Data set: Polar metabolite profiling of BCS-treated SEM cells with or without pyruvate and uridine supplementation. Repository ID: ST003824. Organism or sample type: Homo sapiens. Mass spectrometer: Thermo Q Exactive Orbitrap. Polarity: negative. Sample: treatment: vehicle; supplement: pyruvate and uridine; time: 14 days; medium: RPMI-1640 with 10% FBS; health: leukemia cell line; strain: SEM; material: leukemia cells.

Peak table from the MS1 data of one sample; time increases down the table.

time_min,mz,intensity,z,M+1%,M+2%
12.23,351.057,1.5e5,1,16,-
12.23,207.015,4.0e5,-,-,-
12.23,414.971,1.7e5,-,-,-
12.23,112.012,1.2e5,-,-,-
12.23,191.028,1.0e5,-,-,-
12.25,290.967,1.4e5,-,-,-
12.26,135.030,1.1e6,-,-,-
12.26,163.025,2.2e5,-,-,-
12.26,212.989,1.9e5,-,-,-
12.26,257.981,1.6e5,-,-,-
12.26,375.038,1.4e5,-,-,-
12.26,205.160,1.3e5,-,-,-
12.26,439.922,6.6e4,-,-,-
12.28,111.009,1.4e6,-,-,-
12.28,294.993,4.1e5,1,9,-
12.28,372.971,3.6e5,-,-,-
12.28,153.990,2.3e5,-,-,-
12.28,108.992,1.6e5,-,-,-
12.31,261.149,1.2e5,-,-,-
12.31,163.113,8.8e4,-,-,-
12.31,411.996,8.6e4,-,-,-
12.31,177.092,8.0e4,-,-,-
12.31,253.944,7.2e4,-,-,-
12.33,338.989,3.6e5,-,-,-
12.33,198.059,7.7e5,-,-,-
12.33,197.974,6.8e5,-,-,-
12.33,154.002,3.3e5,-,-,-
12.33,458.902,2.7e5,-,-,-
12.33,366.970,1.1e5,-,-,-
12.33,127.076,9.4e4,-,-,-
12.33,540.854,8.0e4,-,-,-
12.33,381.982,7.2e4,-,-,-
12.33,277.056,7.0e4,-,-,-
12.36,200.985,1.0e6,-,-,-
12.36,110.991,8.8e5,-,-,-
12.36,168.984,4.8e5,-,-,-
12.36,219.968,4.5e5,1,1,-
12.36,197.971,4.3e5,-,-,-
12.36,153.990,3.8e5,-,-,-
12.36,138.986,3.8e5,-,-,-
12.36,197.967,2.9e5,-,-,-
12.36,156.001,2.6e5,-,-,-
12.36,107.991,2.5e5,-,-,-
12.36,200.994,2.1e5,-,-,-
12.36,205.035,1.8e5,-,-,-
12.36,158.127,1.8e5,-,-,-
12.36,264.160,1.7e5,-,-,-
12.36,604.070,1.6e5,1,37,8
12.36,460.900,1.4e5,-,-,-
12.36,396.001,1.3e5,1,6,-
12.36,333.046,1.3e5,-,-,-
12.36,155.003,1.2e5,-,-,-
12.36,241.217,1.1e5,-,-,-
12.36,538.854,9.1e4,-,-,-
12.36,236.997,8.9e4,-,-,-
12.36,240.871,8.6e4,-,-,-
12.36,534.856,7.5e4,-,-,-
12.36,474.897,6.7e4,-,-,-
12.36,304.066,6.4e4,-,-,-
12.38,122.991,1.3e6,1,7,21
12.38,198.061,9.8e5,-,-,-
12.38,136.994,7.5e5,-,-,-
12.38,418.962,5.5e5,-,-,-
12.38,198.014,2.5e5,-,-,-
12.38,139.994,2.3e5,-,-,-
12.38,167.989,2.1e5,-,-,-
12.38,96.004,1.4e5,-,-,-
12.38,220.147,8.5e4,-,-,-
12.38,233.030,7.0e4,-,-,-
12.41,198.986,1.3e6,-,-,-
12.41,247.009,4.2e5,-,-,-
12.41,135.986,3.9e5,-,-,-
12.41,125.006,1.7e5,-,-,-
12.41,98.490,1.7e5,-,-,-
12.41,235.942,1.1e5,-,-,-
12.41,402.012,1.0e5,-,-,-
12.41,116.035,9.7e4,-,-,-
12.41,234.158,9.6e4,-,-,-
12.41,268.991,9.0e4,-,-,-
12.41,426.936,8.2e4,-,-,-
12.41,275.964,7.4e4,-,-,-
12.41,253.944,7.0e4,-,-,-
12.41,313.078,7.0e4,-,-,-
12.41,242.176,6.8e4,-,-,-
12.43,419.966,1.1e5,-,-,-
12.44,197.978,1.5e6,-,-,-
12.44,197.912,8.9e5,-,-,-
12.44,117.019,6.5e5,-,-,-
12.44,226.018,5.8e5,-,-,-
12.44,503.946,1.7e5,-,-,-
12.44,639.940,9.5e4,-,-,-
12.44,137.024,8.1e4,-,-,-
12.44,74.025,6.5e4,-,-,-
12.46,169.992,1.4e6,1,8,-
12.46,481.977,1.2e6,1,9,-
12.46,251.469,4.2e5,-,-,-
12.46,197.964,2.1e5,-,-,-
12.46,153.945,1.5e5,-,-,-
12.46,249.149,1.3e5,-,-,-
12.46,171.066,1.3e5,-,-,-
12.46,109.999,9.9e4,-,-,-
12.46,201.113,9.4e4,-,-,-
12.46,440.945,8.7e4,-,-,-
12.46,259.961,8.2e4,-,-,-
12.46,127.076,8.1e4,-,-,-
12.48,409.043,7.2e5,-,-,-
12.48,381.048,3.3e5,1,15,-
12.49,223.028,2.4e5,-,-,-
12.49,408.046,1.8e5,-,-,-
12.49,154.048,1.3e5,-,-,-
12.49,380.052,1.1e5,-,-,-
12.49,150.002,9.8e4,-,-,-
12.49,88.988,7.8e4,-,-,-
12.49,278.999,6.8e4,-,-,-
12.49,127.040,6.7e4,-,-,-
12.51,142.999,1.2e5,-,-,-
12.51,139.023,1.1e5,-,-,-
12.51,159.066,9.9e4,-,-,-
12.51,503.961,6.5e4,-,-,-
12.54,212.002,4.6e5,-,-,-
12.54,354.960,1.1e5,1,9,-
12.54,276.983,9.8e4,-,-,-
12.54,161.036,8.9e4,-,-,-
12.54,189.004,8.8e4,-,-,-
12.54,93.019,8.4e4,-,-,-
12.54,337.041,7.3e4,-,-,-
12.54,200.174,7.0e4,-,-,-
12.54,86.025,6.5e4,-,-,-
12.56,85.029,5.7e5,-,-,-
12.56,112.988,2.5e5,-,-,-
12.56,349.041,1.6e5,1,13,-
12.56,179.056,9.7e4,-,-,-
12.56,112.012,8.5e4,-,-,-
12.56,213.186,8.0e4,-,-,-
12.56,193.008,7.0e4,-,-,-
12.59,522.940,9.0e4,-,-,-
12.59,304.079,8.0e4,-,-,-
12.59,137.024,7.9e4,-,-,-
12.61,319.031,2.8e5,1,16,-
12.61,351.057,1.2e5,-,-,-
12.61,339.057,1.0e5,1,19,-
12.61,395.968,5.4e5,-,-,-
12.61,396.960,2.6e5,-,-,-
12.61,500.971,2.0e5,-,-,-
12.61,257.981,1.8e5,-,-,-
12.61,185.118,7.7e4,-,-,-
12.63,461.057,8.5e4,1,22,-
12.64,71.014,1.5e5,-,-,-
12.64,233.030,8.0e4,-,-,-
12.66,503.981,1.3e5,-,-,-
12.67,157.051,8.8e4,-,-,-
12.67,166.014,8.6e4,-,-,-
12.67,133.014,7.5e4,-,-,-
12.67,177.092,7.0e4,-,-,-
12.69,388.945,1.8e5,1,5,-
12.69,410.913,7.7e4,-,-,-
12.69,147.030,6.0e5,-,-,-
12.69,87.009,3.3e5,-,-,-
12.69,516.965,1.5e5,1,27,-
12.72,117.019,5.8e5,1,4,-
12.74,422.087,9.2e4,1,17,-
12.76,565.098,1.0e5,-,-,-
12.77,135.030,9.1e5,-,-,-
12.79,199.008,3.7e5,-,-,-
12.79,158.127,1.0e5,-,-,-
12.85,112.988,2.0e5,-,-,-
12.85,173.028,1.3e5,-,-,-
12.87,169.014,2.4e5,1,9,-
12.89,415.027,8.4e4,-,-,-
12.90,125.024,1.1e6,1,7,-
12.90,97.029,2.2e5,-,-,-
12.90,337.041,1.4e5,1,11,-
12.90,427.054,1.3e5,1,25,-
12.92,112.988,2.4e5,-,-,-
12.92,393.050,9.2e4,-,-,-
12.92,219.986,9.0e4,-,-,-
12.95,142.027,1.2e5,-,-,-
12.97,312.036,8.1e5,1,13,3
12.97,392.047,4.6e5,-,-,-
12.97,356.026,1.6e5,-,-,-
13.00,111.009,5.9e5,-,-,-
13.00,361.041,1.9e5,1,11,-
13.03,419.871,2.7e5,-,-,-
13.03,158.893,1.3e5,-,-,-
13.03,524.982,8.8e4,1,20,-
13.05,418.872,2.5e5,-,-,-
13.05,415.873,2.4e5,-,-,-
13.05,420.873,1.8e5,-,-,-
13.05,546.951,6.5e4,1,26,27
13.08,162.893,3.5e5,-,-,-
13.08,499.849,2.3e5,1,19,-
13.08,159.894,2.2e5,-,-,-
13.08,543.951,1.8e5,1,27,17
13.08,497.848,1.6e5,-,-,-
13.08,496.849,1.5e5,-,-,-
13.08,493.850,1.4e5,-,-,-
13.08,498.849,1.1e5,-,-,-
13.10,229.959,1.6e5,-,-,-
13.10,521.983,3.4e5,-,-,-
13.10,160.893,2.3e5,-,-,-
